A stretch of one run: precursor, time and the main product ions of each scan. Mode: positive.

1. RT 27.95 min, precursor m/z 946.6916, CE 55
strong (>30%): 66.792 71.121 76.407 111.702 118.198 162.108 214.970

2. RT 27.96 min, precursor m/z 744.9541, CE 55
strong (>30%): 61.010 225.107 427.819 517.699 545.990 678.243

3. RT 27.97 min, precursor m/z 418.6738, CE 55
strong (>30%): 55.059 76.959 85.920 125.894 154.134 195.996 310.311

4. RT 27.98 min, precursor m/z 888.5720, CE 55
strong (>30%): 62.918 93.998 620.161 703.754 880.000

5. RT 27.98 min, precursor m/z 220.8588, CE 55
strong (>30%): 53.988 70.892 86.044 217.094

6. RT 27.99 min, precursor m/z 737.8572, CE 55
strong (>30%): 51.368 52.470 58.200 65.899 79.766 657.202

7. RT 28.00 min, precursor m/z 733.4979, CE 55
strong (>30%): 79.013 147.055 186.988 217.843

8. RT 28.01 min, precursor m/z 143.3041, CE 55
strong (>30%): 50.397 71.429 78.870 89.645 111.807 117.743

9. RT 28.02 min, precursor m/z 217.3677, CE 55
strong (>30%): 89.078 94.772 110.025 120.628 141.303 202.671

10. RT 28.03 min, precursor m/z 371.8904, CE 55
strong (>30%): 63.219 63.863 64.374 67.434 90.008 192.688 327.652

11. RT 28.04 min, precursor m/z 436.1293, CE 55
strong (>30%): 53.078 77.870 169.146 281.300 295.955

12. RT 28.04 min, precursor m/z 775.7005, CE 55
strong (>30%): 56.020 96.052 302.936 333.922 349.069 715.162 739.004

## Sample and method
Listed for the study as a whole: Human (Intestinal bacteria), Mouse (Intestinal bacteria), Bacteroides (B.fragilis and B.thetaiotaomicron)
Mass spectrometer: Thermo Q-Exactive HF
Run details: material: culture medium supernatant; treatment: 13C-labelled inulin tracer; time: 24 h; method: Fmoc-derivatization-LC-HRMS
Title: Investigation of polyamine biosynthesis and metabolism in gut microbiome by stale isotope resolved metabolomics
